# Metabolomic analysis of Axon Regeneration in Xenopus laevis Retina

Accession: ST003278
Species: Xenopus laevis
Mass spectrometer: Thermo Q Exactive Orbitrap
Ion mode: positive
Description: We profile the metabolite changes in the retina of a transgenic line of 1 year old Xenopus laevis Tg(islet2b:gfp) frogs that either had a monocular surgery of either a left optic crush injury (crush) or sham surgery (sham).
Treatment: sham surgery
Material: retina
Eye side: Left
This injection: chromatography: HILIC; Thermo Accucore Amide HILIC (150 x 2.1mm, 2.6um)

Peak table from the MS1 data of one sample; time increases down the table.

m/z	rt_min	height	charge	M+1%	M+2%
331.2078	1.02	8.0e5	-	-	-
478.2915	1.02	7.9e5	1	36	25
326.3770	1.02	7.6e5	1	28	-
742.4476	1.02	7.3e5	-	-	-
130.1588	1.02	7.3e5	-	-	-
520.3313	1.02	6.8e5	1	40	-
313.1973	1.02	6.7e5	1	27	-
527.2728	1.02	6.5e5	1	27	33
537.3381	1.02	6.5e5	1	26	-
437.2342	1.02	6.4e5	1	27	-
141.1382	1.02	6.0e5	-	-	-
155.1440	1.02	5.9e5	-	-	-
242.2833	1.02	5.8e5	-	-	-
342.3355	1.02	5.7e5	-	-	-
366.2909	1.02	5.7e5	-	-	-
111.0917	1.02	5.7e5	-	-	-
597.3379	1.02	5.7e5	1	24	-
571.2989	1.02	5.6e5	-	-	-
365.1560	1.02	5.6e5	-	-	-
318.2781	1.02	5.5e5	-	-	-
240.1797	1.02	5.5e5	-	-	-
144.9818	1.02	5.5e5	-	-	-
416.2838	1.02	5.3e5	-	-	-
409.1820	1.02	5.0e5	1	41	-
212.1486	1.02	4.9e5	-	-	-
371.0910	1.02	4.5e5	-	-	-
481.2602	1.02	4.5e5	-	-	-
550.3488	1.02	4.5e5	-	-	-
116.1070	1.02	4.5e5	-	-	-
675.3249	1.02	4.4e5	-	-	-
132.0029	1.02	4.4e5	-	-	-
321.1298	1.02	4.4e5	-	-	-
123.0789	1.02	4.4e5	-	-	-
625.3901	1.02	4.3e5	-	-	-
208.1173	1.02	4.3e5	-	-	-
368.4238	1.02	4.2e5	-	-	-
372.2579	1.02	4.2e5	-	-	-
553.3118	1.02	4.2e5	-	-	-
631.2987	1.02	4.2e5	-	-	-
786.4742	1.02	4.1e5	1	37	-
312.2886	1.02	4.1e5	-	-	-
587.2728	1.02	4.1e5	1	30	50
326.2525	1.02	4.1e5	-	-	-
581.3639	1.02	4.1e5	-	-	-
314.3042	1.02	4.1e5	-	-	-
641.3637	1.02	4.0e5	1	53	-
239.1480	1.02	4.0e5	-	-	-
615.3252	1.02	3.9e5	-	-	-
153.1382	1.02	3.8e5	-	-	-
270.2783	1.02	3.8e5	-	-	-
338.2596	1.02	3.7e5	-	-	-
483.2466	1.02	3.7e5	-	-	-
215.1248	1.02	3.7e5	-	-	-
195.1221	1.02	3.6e5	-	-	-
173.0779	1.02	3.6e5	-	-	-
313.3201	1.02	3.5e5	-	-	-
659.3512	1.02	3.5e5	-	-	-
472.3615	1.02	3.4e5	1	45	-
509.2859	1.02	3.4e5	-	-	-
506.3227	1.02	3.3e5	-	-	-
434.2655	1.02	3.3e5	-	-	-
543.2467	1.02	3.3e5	1	49	-
100.1122	1.02	3.2e5	-	-	-
71.0820	1.02	3.2e5	-	-	-
114.1277	1.02	3.2e5	-	-	-
560.4137	1.02	3.2e5	-	-	-
449.2857	1.02	3.2e5	-	-	-
460.3098	1.02	3.2e5	-	-	-
168.1571	1.02	3.2e5	-	-	-
296.2422	1.02	3.2e5	-	-	-
119.1178	1.02	3.1e5	-	-	-
516.3877	1.02	3.1e5	-	-	-
81.0451	1.02	3.1e5	-	-	-
752.5127	1.02	3.0e5	1	56	-
336.2731	1.02	3.0e5	-	-	-
685.3900	1.02	3.0e5	1	39	-
258.2782	1.02	3.0e5	-	-	-
91.0544	1.02	2.9e5	-	-	-
348.3248	1.02	2.9e5	-	-	-
268.2109	1.02	2.9e5	-	-	-
564.3568	1.02	2.9e5	-	-	-
526.4297	1.02	2.8e5	-	-	-
719.3508	1.02	2.8e5	-	-	-
594.3744	1.02	2.8e5	-	-	-
499.2205	1.02	2.7e5	-	-	-
796.5384	1.02	2.7e5	-	-	-
573.2956	1.02	2.7e5	-	-	-
97.0762	1.02	2.6e5	-	-	-
495.0890	1.02	2.6e5	-	-	-
114.0662	1.02	2.6e5	-	-	-
400.3044	1.02	2.6e5	-	-	-
299.3049	1.02	2.5e5	-	-	-
270.3145	1.02	2.5e5	-	-	-
374.3405	1.02	2.5e5	-	-	-
312.3614	1.02	2.4e5	-	-	-
425.2856	1.02	2.3e5	-	-	-
389.2495	1.02	2.3e5	-	-	-
342.2111	1.02	2.3e5	-	-	-
158.1535	1.02	2.3e5	-	-	-
122.0963	1.02	2.3e5	-	-	-
285.2891	1.02	2.3e5	-	-	-
439.2205	1.02	2.2e5	-	-	-
277.1039	1.02	2.2e5	-	-	-
156.0417	1.02	2.2e5	-	-	-
405.0520	1.02	2.2e5	-	-	-
146.9799	1.02	2.2e5	-	-	-
428.3356	1.02	2.1e5	-	-	-
387.0858	1.02	2.1e5	-	-	-
462.2963	1.02	2.1e5	-	-	-
497.2342	1.02	2.1e5	-	-	-
614.4816	1.02	2.0e5	-	-	-
280.1898	1.02	2.0e5	-	-	-
340.3926	1.02	1.9e5	-	-	-
271.2735	1.02	1.9e5	-	-	-
176.1429	1.02	1.8e5	-	-	-
573.4088	1.02	1.8e5	-	-	-
729.4162	1.02	1.8e5	-	-	-
228.2315	1.02	1.7e5	-	-	-
250.2005	1.02	1.7e5	-	-	-
87.7024	1.02	1.7e5	-	-	-
604.4397	1.02	1.7e5	-	-	-
291.2154	1.02	1.7e5	-	-	-
251.1845	1.02	1.7e5	-	-	-
744.4444	1.02	1.6e5	-	-	-
474.2905	1.02	1.6e5	-	-	-
482.4037	1.02	1.6e5	-	-	-
366.2842	1.02	1.6e5	-	-	-
386.2369	1.02	1.6e5	-	-	-
121.0161	1.02	1.6e5	-	-	-
536.3632	1.02	1.6e5	-	-	-
830.4995	1.02	1.6e5	-	-	-
148.0964	1.02	1.5e5	-	-	-
280.2990	1.02	1.5e5	-	-	-
155.1538	1.02	1.5e5	-	-	-
405.2597	1.02	1.4e5	-	-	-
394.3513	1.02	1.4e5	-	-	-
129.1384	1.02	1.4e5	-	-	-
281.0786	1.02	1.4e5	-	-	-
255.1557	1.02	1.4e5	-	-	-
121.9742	1.02	1.4e5	-	-	-
67.8181	1.02	1.4e5	-	-	-
496.4188	1.02	1.3e5	-	-	-
391.1921	1.02	1.3e5	-	-	-
468.3878	1.02	1.3e5	-	-	-
590.4238	1.02	1.3e5	-	-	-
134.0961	1.02	1.3e5	-	-	-
485.2439	1.02	1.2e5	-	-	-
106.0652	1.02	1.2e5	-	-	-
169.1694	1.02	1.2e5	-	-	-
597.3381	1.13	8.1e5	1	33	-
87.0920	1.13	7.1e5	-	-	-
631.2992	1.13	7.0e5	1	40	48
641.3643	1.13	6.2e5	-	-	-
444.3305	1.13	5.6e5	1	24	-
366.2911	1.13	4.4e5	-	-	-
719.3515	1.13	4.3e5	-	-	-
348.3250	1.13	4.2e5	-	-	-
121.0161	1.13	3.8e5	-	-	-
763.3771	1.13	2.9e5	-	-	-
115.1229	1.13	2.9e5	-	-	-
434.2655	1.13	2.6e5	-	-	-
752.5134	1.13	2.6e5	-	-	-
81.9883	1.13	2.5e5	-	-	-
268.2110	1.13	2.5e5	-	-	-
254.2835	1.13	2.5e5	-	-	-
71.0820	1.13	2.3e5	-	-	-
214.2160	1.13	2.3e5	-	-	-
615.3249	1.13	2.2e5	1	46	-
625.3904	1.13	2.2e5	-	-	-
228.2317	1.13	2.1e5	-	-	-
87.6994	1.13	2.0e5	-	-	-
87.7008	1.13	1.7e5	-	-	-
91.8626	1.13	1.7e5	-	-	-
389.2499	1.13	1.6e5	-	-	-
87.6988	1.13	1.5e5	-	-	-
608.3830	1.13	1.3e5	-	-	-
155.1441	1.15	1.6e6	-	-	-
576.4091	1.15	1.6e6	1	34	-
532.3828	1.15	1.5e6	1	29	-
566.3439	1.15	1.4e6	1	30	31
346.3094	1.15	1.4e6	1	27	-
610.3700	1.15	1.4e6	1	33	26
337.1454	1.15	1.4e6	1	23	-
432.2791	1.15	1.4e6	1	17	-
116.1070	1.15	1.3e6	-	-	-
69.0453	1.15	1.3e6	-	-	-
349.1822	1.15	1.3e6	1	14	-
228.2680	1.15	1.2e6	1	18	-
277.1133	1.15	1.2e6	1	21	-
95.0607	1.15	1.1e6	-	-	-
488.3568	1.15	1.1e6	1	30	-
654.3960	1.15	1.1e6	1	36	23
144.9819	1.15	1.1e6	-	-	-
620.4351	1.15	1.1e6	1	40	-
160.1329	1.15	9.5e5	-	-	-
119.1179	1.15	9.5e5	-	-	-
90.9770	1.15	9.5e5	-	-	-
313.1975	1.15	9.4e5	-	-	-
147.1206	1.15	9.4e5	-	-	-
196.2055	1.15	9.4e5	1	11	-
522.3177	1.15	9.2e5	1	31	31
123.0790	1.15	9.0e5	-	-	-
326.3771	1.15	8.8e5	1	30	-
318.2783	1.15	8.8e5	1	23	-
393.2082	1.15	8.6e5	1	22	-
328.2320	1.15	8.5e5	-	-	-
493.3119	1.15	8.4e5	1	29	-
365.1562	1.15	8.3e5	-	-	-
342.3357	1.15	8.2e5	1	25	-
215.1249	1.15	8.0e5	-	-	-
141.1383	1.15	7.9e5	-	-	-
664.4612	1.15	7.8e5	1	32	-
476.3052	1.15	7.8e5	1	17	-
587.2732	1.15	7.8e5	1	26	44
130.1589	1.15	7.7e5	-	-	-
111.0918	1.15	7.5e5	-	-	-
553.3121	1.15	7.3e5	1	36	-
331.2081	1.15	7.3e5	-	-	-
321.1302	1.15	7.3e5	-	-	-
409.1822	1.15	7.2e5	-	-	-
100.1123	1.15	7.0e5	-	-	-
296.2939	1.15	6.8e5	-	-	-
208.1175	1.15	6.7e5	-	-	-
240.1799	1.15	6.6e5	-	-	-
94.0655	1.15	6.6e5	-	-	-
698.4221	1.15	6.6e5	1	32	21
153.1383	1.15	6.6e5	-	-	-
270.2785	1.15	6.4e5	-	-	-
312.2887	1.15	6.4e5	-	-	-
195.1223	1.15	6.3e5	-	-	-
182.1900	1.15	6.2e5	-	-	-
242.2836	1.15	6.0e5	-	-	-
453.2083	1.15	5.9e5	-	-	-
212.1487	1.15	5.9e5	-	-	-
478.2917	1.15	5.8e5	1	29	27
449.2860	1.15	5.7e5	-	-	-
527.2732	1.15	5.7e5	1	23	33
537.3383	1.15	5.6e5	1	20	-
437.2344	1.15	5.6e5	-	-	-
675.3255	1.15	5.5e5	1	34	41
368.4241	1.15	5.4e5	-	-	-
127.1229	1.15	5.2e5	-	-	-
314.3044	1.15	5.2e5	-	-	-
509.2862	1.15	5.1e5	1	34	-
483.2471	1.15	5.1e5	1	24	-
132.0030	1.15	5.0e5	-	-	-
313.3203	1.15	5.0e5	-	-	-
543.2469	1.15	5.0e5	1	42	44
708.4871	1.15	4.9e5	1	34	-
129.1385	1.15	4.7e5	-	-	-
685.3903	1.15	4.7e5	1	41	-
114.1278	1.15	4.7e5	-	-	-
520.3313	1.15	4.6e5	1	35	-
277.1041	1.15	4.6e5	-	-	-
106.0653	1.15	4.6e5	-	-	-
251.1846	1.15	4.5e5	-	-	-
285.3273	1.15	4.5e5	-	-	-
91.0545	1.15	4.5e5	-	-	-
371.0911	1.15	4.4e5	-	-	-
414.3353	1.15	4.4e5	1	34	-
173.0781	1.15	4.3e5	-	-	-
270.3147	1.15	4.3e5	-	-	-
340.3200	1.15	4.2e5	-	-	-
372.2581	1.15	4.2e5	-	-	-
308.2423	1.15	4.2e5	1	22	-
255.1560	1.15	4.2e5	-	-	-
108.0809	1.15	4.2e5	-	-	-
472.3620	1.15	4.1e5	1	38	-
338.2598	1.15	4.1e5	-	-	-
368.3511	1.15	4.1e5	-	-	-
581.3644	1.15	4.0e5	1	43	-
233.0779	1.15	4.0e5	-	-	-
101.1076	1.15	3.9e5	-	-	-
497.2344	1.15	3.9e5	-	-	-
374.3405	1.15	3.9e5	-	-	-
742.4482	1.15	3.7e5	1	39	38
121.9743	1.15	3.7e5	-	-	-
330.3144	1.15	3.7e5	-	-	-
285.2894	1.15	3.7e5	-	-	-
516.3882	1.15	3.6e5	1	33	-
312.3616	1.15	3.5e5	-	-	-
571.2992	1.15	3.5e5	1	29	44
174.1485	1.15	3.4e5	-	-	-
122.0964	1.15	3.4e5	-	-	-
296.2424	1.15	3.4e5	-	-	-
146.9800	1.15	3.3e5	-	-	-
239.1482	1.15	3.2e5	-	-	-
150.1274	1.15	3.2e5	-	-	-
148.0965	1.15	3.2e5	-	-	-
158.1537	1.15	3.1e5	-	-	-
97.0763	1.15	3.0e5	-	-	-
172.1692	1.15	3.0e5	-	-	-
499.2208	1.15	3.0e5	-	-	-
387.0858	1.15	2.9e5	-	-	-
71.0735	1.15	2.9e5	-	-	-
786.4739	1.15	2.9e5	1	51	-
146.0185	1.15	2.9e5	-	-	-
302.2834	1.15	2.9e5	-	-	-
136.1118	1.15	2.9e5	-	-	-
506.3229	1.15	2.8e5	-	-	-
495.0891	1.15	2.7e5	-	-	-
405.0521	1.15	2.7e5	-	-	-
271.2736	1.15	2.7e5	-	-	-
481.2605	1.15	2.7e5	-	-	-
405.2599	1.15	2.6e5	-	-	-
193.1809	1.15	2.5e5	-	-	-
188.1640	1.15	2.5e5	-	-	-
465.2600	1.15	2.5e5	-	-	-
134.0962	1.15	2.5e5	-	-	-
659.3513	1.15	2.5e5	-	-	-
336.2734	1.15	2.5e5	-	-	-
186.1848	1.15	2.4e5	-	-	-
250.2007	1.15	2.4e5	-	-	-
729.4160	1.15	2.4e5	-	-	-
299.3051	1.15	2.3e5	-	-	-
258.2784	1.15	2.3e5	-	-	-
205.1905	1.15	2.3e5	-	-	-
85.0765	1.15	2.3e5	-	-	-
550.3490	1.15	2.3e5	-	-	-
564.3574	1.15	2.3e5	-	-	-
416.2842	1.15	2.3e5	-	-	-
120.0807	1.15	2.2e5	-	-	-
400.3046	1.15	2.1e5	-	-	-
347.1298	1.15	2.1e5	-	-	-
541.2608	1.15	2.1e5	-	-	-
116.1434	1.15	2.1e5	-	-	-
155.1539	1.15	2.0e5	-	-	-
114.0663	1.15	2.0e5	-	-	-
439.2208	1.15	1.9e5	-	-	-
350.1658	1.15	1.9e5	-	-	-
462.2964	1.15	1.9e5	-	-	-
425.2861	1.15	1.9e5	-	-	-
280.1901	1.15	1.8e5	-	-	-
140.0679	1.15	1.8e5	-	-	-
210.1331	1.15	1.7e5	-	-	-
240.9664	1.15	1.7e5	-	-	-
242.2470	1.15	1.7e5	-	-	-
289.1404	1.15	1.7e5	-	-	-
703.3777	1.15	1.7e5	-	-	-
525.2867	1.15	1.7e5	-	-	-
368.2881	1.15	1.6e5	-	-	-
370.3668	1.15	1.6e5	-	-	-
272.2939	1.15	1.6e5	-	-	-
773.4426	1.15	1.6e5	-	-	-
99.0920	1.15	1.6e5	-	-	-
669.4166	1.15	1.5e5	-	-	-
328.3199	1.15	1.5e5	-	-	-
195.1487	1.15	1.5e5	-	-	-
117.1023	1.15	1.5e5	-	-	-
479.0941	1.15	1.5e5	-	-	-
276.2680	1.15	1.4e5	-	-	-
169.1696	1.15	1.4e5	-	-	-
174.1848	1.15	1.4e5	-	-	-
226.9508	1.15	1.3e5	-	-	-
594.3753	1.15	1.3e5	-	-	-
560.4146	1.15	1.3e5	-	-	-
326.2527	1.15	1.2e5	-	-	-
391.1921	1.15	1.2e5	-	-	-
460.3099	1.15	1.2e5	-	-	-
631.2988	1.25	1.6e6	1	36	32
139.1226	1.25	1.6e6	-	-	-
326.3769	1.25	1.5e6	1	18	-
393.2079	1.25	1.5e6	1	14	-
553.3119	1.25	1.5e6	-	-	-
277.1131	1.25	1.5e6	1	24	-
155.1440	1.25	1.4e6	-	-	-
493.3118	1.25	1.4e6	1	26	-
331.2078	1.25	1.4e6	-	-	-
698.4217	1.25	1.3e6	1	39	23
116.1069	1.25	1.3e6	-	-	-
527.2728	1.25	1.3e6	1	20	24
318.2780	1.25	1.3e6	-	-	-
337.1452	1.25	1.3e6	1	19	-
409.1820	1.25	1.3e6	-	-	-
321.1298	1.25	1.2e6	-	-	-
675.3249	1.25	1.2e6	-	-	-
95.0606	1.25	1.2e6	-	-	-
664.4606	1.25	1.2e6	1	43	-
509.2858	1.25	1.2e6	-	-	-
476.3050	1.25	1.2e6	1	17	-
453.2081	1.25	1.1e6	1	18	-
160.1328	1.25	1.1e6	-	-	-
543.2467	1.25	1.1e6	1	37	44
312.2885	1.25	1.1e6	-	-	-
478.2913	1.25	1.1e6	1	35	29
118.0862	1.25	1.1e6	-	-	-
313.1973	1.25	1.0e6	1	17	-
537.3379	1.25	1.0e6	1	34	-
719.3510	1.25	1.0e6	-	-	-
685.3901	1.25	1.0e6	-	-	-
328.2318	1.25	9.7e5	1	27	-
444.3303	1.25	9.4e5	1	42	-
497.2342	1.25	9.3e5	-	-	-
296.2937	1.25	9.3e5	1	27	-
144.9818	1.25	9.3e5	-	-	-
69.0453	1.25	9.3e5	-	-	-
581.3639	1.25	9.2e5	-	-	-
121.0161	1.25	9.2e5	-	-	-
483.2468	1.25	8.9e5	-	-	-
270.2782	1.25	8.7e5	1	5	-
